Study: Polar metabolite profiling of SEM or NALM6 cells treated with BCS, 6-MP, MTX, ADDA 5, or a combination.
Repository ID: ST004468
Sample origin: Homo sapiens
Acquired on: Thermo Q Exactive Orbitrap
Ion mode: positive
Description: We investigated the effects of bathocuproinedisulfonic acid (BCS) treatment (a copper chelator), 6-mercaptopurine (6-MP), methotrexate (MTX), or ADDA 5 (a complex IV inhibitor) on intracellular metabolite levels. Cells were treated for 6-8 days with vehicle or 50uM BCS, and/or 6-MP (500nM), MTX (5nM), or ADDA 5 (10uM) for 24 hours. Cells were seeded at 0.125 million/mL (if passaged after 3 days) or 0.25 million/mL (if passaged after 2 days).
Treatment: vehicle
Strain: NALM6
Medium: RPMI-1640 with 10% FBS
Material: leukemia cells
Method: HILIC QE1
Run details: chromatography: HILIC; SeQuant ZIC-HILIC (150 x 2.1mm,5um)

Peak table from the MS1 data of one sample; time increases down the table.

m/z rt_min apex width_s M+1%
279.082 8.86 3.1e5 14 -
294.101 8.86 2.8e5 13 -
398.082 8.86 2.2e5 13 -
292.113 8.86 2.2e5 23 -
311.094 8.86 2.0e5 16 -
602.155 8.86 2.0e5 16 -
324.085 8.86 1.5e5 16 -
315.079 8.86 1.1e5 13 -
124.039 8.86 1.0e5 37 -
215.102 8.86 1.0e5 23 -
182.044 8.86 9.7e4 21 -
186.095 8.86 7.8e4 21 -
219.056 8.89 1.2e5 14 -
277.055 8.89 9.2e4 13 -
184.007 8.94 1.3e5 15 -
163.058 8.94 9.7e4 19 -
179.045 8.94 8.8e4 11 -
161.071 8.94 7.5e4 10 -
124.124 8.97 2.5e5 19 -
246.116 8.97 1.2e5 19 -
350.015 8.97 1.0e5 10 -
135.080 8.97 9.1e4 31 -
133.079 8.97 7.9e4 21 -
328.109 9.00 2.5e5 19 -
157.133 9.00 1.0e5 27 -
213.159 9.00 6.5e4 11 -
124.095 9.02 2.6e5 23 -
315.058 9.05 3.9e5 10 -
166.061 9.05 3.8e5 16 -
391.134 9.05 2.9e5 16 -
273.119 9.05 2.8e5 11 -
166.082 9.05 2.4e5 14 -
166.127 9.05 1.9e5 13 -
259.092 9.05 1.9e5 14 -
184.088 9.05 1.7e5 13 -
159.157 9.05 1.3e5 23 -
321.053 9.05 1.3e5 14 -
228.232 9.05 1.2e5 26 -
746.603 9.05 9.8e4 13 -
239.138 9.05 9.6e4 34 -
128.070 9.05 9.6e4 27 -
90.091 9.05 9.3e4 24 -
228.061 9.05 8.0e4 14 -
205.082 9.08 7.0e5 16 -
302.086 9.08 5.2e5 10 -
760.584 9.08 4.4e5 10 56
114.091 9.08 4.4e5 29 -
256.094 9.08 3.3e5 16 -
276.119 9.08 2.6e5 13 -
212.043 9.08 2.4e5 10 -
450.018 9.08 2.2e5 10 -
788.615 9.08 2.0e5 13 -
397.165 9.08 1.8e5 14 -
384.093 9.08 1.8e5 10 -
72.044 9.08 1.7e5 14 -
260.053 9.08 1.6e5 11 -
179.064 9.08 1.5e5 43 -
248.124 9.08 1.5e5 29 -
277.150 9.08 1.4e5 13 -
146.980 9.08 1.3e5 14 -
194.117 9.08 1.3e5 42 -
410.373 9.08 1.2e5 13 -
377.118 9.08 1.2e5 47 -
369.038 9.08 1.2e5 10 -
436.108 9.08 1.1e5 19 -
237.163 9.08 1.1e5 21 -
290.269 9.08 1.1e5 16 -
350.157 9.08 1.0e5 32 -
169.977 9.08 9.6e4 31 -
433.331 9.08 7.8e4 21 -
169.097 9.08 7.2e4 23 -
276.195 9.08 7.2e4 27 -
172.141 9.08 7.0e4 23 -
166.013 9.10 2.1e5 16 -
411.124 9.10 1.4e5 23 -
419.113 9.10 1.4e5 19 -
144.138 9.10 1.0e5 34 -
630.070 9.13 6.9e5 11 -
773.152 9.13 6.8e5 10 -
167.068 9.13 6.6e5 13 -
100.112 9.13 6.1e5 6 -
405.009 9.13 5.8e5 10 -
310.112 9.13 4.9e5 31 -
380.167 9.13 4.4e5 13 21
166.080 9.13 3.9e5 13 -
131.118 9.13 3.3e5 23 -
625.114 9.13 3.0e5 8 -
422.035 9.13 2.3e5 11 -
292.102 9.13 2.0e5 18 -
652.052 9.13 1.7e5 26 -
289.103 9.13 1.6e5 23 -
247.087 9.13 1.4e5 31 -
228.050 9.13 1.4e5 13 -
338.157 9.13 1.3e5 14 -
148.054 9.13 1.3e5 16 -
360.113 9.13 1.3e5 11 -
324.059 9.13 1.2e5 13 -
255.008 9.13 1.1e5 27 -
166.089 9.13 1.1e5 10 -
115.123 9.13 1.0e5 13 -
463.119 9.13 9.7e4 14 -
229.199 9.13 9.4e4 16 -
103.039 9.13 9.3e4 21 -
408.113 9.13 9.3e4 14 -
289.066 9.13 7.5e4 23 -
325.087 9.13 7.1e4 13 -
255.064 9.16 2.3e5 13 -
348.070 9.16 1.6e5 26 -
348.092 9.16 5.0e4 13 -
170.044 9.21 1.3e5 68 -
124.098 9.24 8.9e4 21 -
428.084 9.34 7.5e5 8 -
304.066 9.34 7.2e5 16 -
257.076 9.34 6.9e5 11 -
216.086 9.34 6.7e5 10 -
249.108 9.34 6.6e5 18 -
385.061 9.34 6.4e5 6 -
368.082 9.34 6.4e5 24 -
203.066 9.34 6.2e5 16 -
446.094 9.34 6.1e5 6 -
242.065 9.34 6.0e5 15 -
266.087 9.34 6.0e5 26 -
264.071 9.34 5.9e5 23 -
258.060 9.34 5.7e5 13 -
213.087 9.34 5.0e5 19 -
234.060 9.34 4.8e5 11 -
190.071 9.34 4.4e5 18 -
248.076 9.34 4.3e5 21 -
195.076 9.34 4.3e5 21 -
233.026 9.34 4.2e5 10 -
420.098 9.34 4.2e5 6 -
202.071 9.34 4.0e5 18 -
324.092 9.34 4.0e5 23 -
185.055 9.34 3.9e5 10 -
233.076 9.34 3.8e5 15 -
532.114 9.34 3.8e5 6 -
239.066 9.34 3.7e5 18 -
235.092 9.34 3.7e5 11 -
313.124 9.34 3.6e5 11 -
247.093 9.34 3.5e5 10 -
252.071 9.34 3.4e5 10 -
401.103 9.34 3.3e5 6 -
406.058 9.34 3.3e5 16 -
217.082 9.34 3.2e5 8 -
318.080 9.34 3.2e5 23 -
268.102 9.34 3.1e5 28 -
451.119 9.34 3.1e5 8 -
329.061 9.34 3.1e5 13 -
172.060 9.34 3.1e5 19 -
259.092 9.34 3.0e5 16 -
348.056 9.34 2.9e5 18 -
305.097 9.34 2.9e5 8 -
407.129 9.34 2.9e5 8 -
358.097 9.34 2.9e5 16 -
462.054 9.34 2.8e5 6 -
469.129 9.34 2.8e5 8 -
338.119 9.34 2.7e5 18 -
234.097 9.34 2.7e5 8 -
351.103 9.34 2.7e5 15 -
405.113 9.34 2.7e5 19 -
164.103 9.34 2.6e5 18 -
290.087 9.34 2.6e5 21 -
334.076 9.34 2.4e5 8 -
383.093 9.34 2.4e5 15 -
262.092 9.34 2.3e5 8 -
189.087 9.34 2.2e5 10 -
181.060 9.34 2.2e5 19 -
200.055 9.34 2.2e5 11 -
163.071 9.34 2.1e5 15 -
216.050 9.34 2.1e5 23 -
367.050 9.34 2.1e5 11 -
444.043 9.34 2.1e5 8 -
309.092 9.34 2.0e5 31 -
323.108 9.34 2.0e5 13 -
187.071 9.34 1.9e5 10 -
312.092 9.34 1.8e5 13 -
243.049 9.34 1.8e5 16 -
965.098 9.34 1.8e5 10 -
286.055 9.34 1.8e5 18 -
423.124 9.34 1.8e5 19 -
144.029 9.34 1.7e5 16 -
129.066 9.34 1.7e5 15 -
188.055 9.34 1.7e5 23 -
213.098 9.34 1.7e5 28 -
427.087 9.34 1.7e5 6 -
280.102 9.34 1.7e5 11 -
423.017 9.34 1.6e5 6 -
314.050 9.34 1.6e5 23 -
425.053 9.34 1.6e5 10 -
249.071 9.34 1.6e5 13 -
215.102 9.34 1.6e5 50 -
294.129 9.34 1.5e5 13 -
241.081 9.34 1.5e5 18 -
451.050 9.34 1.5e5 8 -
281.098 9.34 1.4e5 26 -
267.083 9.34 1.4e5 65 -
425.140 9.34 1.4e5 10 -
274.055 9.34 1.4e5 16 -
157.013 9.34 1.4e5 10 -
279.082 9.34 1.4e5 8 -
